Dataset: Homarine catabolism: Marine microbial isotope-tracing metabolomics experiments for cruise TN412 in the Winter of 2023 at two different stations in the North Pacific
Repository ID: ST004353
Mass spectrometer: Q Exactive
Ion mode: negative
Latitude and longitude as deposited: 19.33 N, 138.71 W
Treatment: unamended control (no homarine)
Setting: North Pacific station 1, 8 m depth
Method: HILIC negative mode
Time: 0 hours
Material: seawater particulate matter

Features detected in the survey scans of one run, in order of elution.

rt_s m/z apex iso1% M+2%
266 206.163 4.7e4 - -
267 107.035 9.5e4 - -
267 133.032 2.7e4 - -
270 227.202 4.1e4 - -
270 143.071 4.0e4 - -
271 96.008 3.1e4 - -
272 211.277 4.8e4 - -
273 82.029 4.2e4 - -
273 157.011 4.0e4 - -
275 192.052 5.5e4 - -
276 79.956 3.8e4 - -
277 238.128 6.5e4 - -
278 212.132 6.4e4 - -
278 440.862 4.3e4 - -
279 61.017 1.7e5 - -
279 200.002 6.4e4 - -
279 61.005 6.3e4 - -
279 311.169 4.6e4 - -
279 226.984 4.2e4 - -
280 417.976 3.0e4 - -
281 143.070 3.0e4 - -
282 133.032 2.4e4 - -
283 214.080 2.2e5 - -
283 121.028 1.0e5 - -
283 61.027 9.1e4 - -
283 151.039 5.7e4 - -
284 61.036 9.7e4 - -
285 107.035 1.8e5 - -
285 82.040 6.8e4 - -
285 82.029 5.8e4 - -
285 80.916 4.3e4 - -
285 95.024 3.7e4 - -
285 88.039 3.5e4 - -
287 61.017 2.0e5 - -
287 167.931 8.1e4 - -
287 227.202 5.8e4 - -
287 148.025 3.8e4 - -
288 94.992 4.8e4 - -
289 283.629 4.7e4 - -
289 311.169 3.3e4 - -
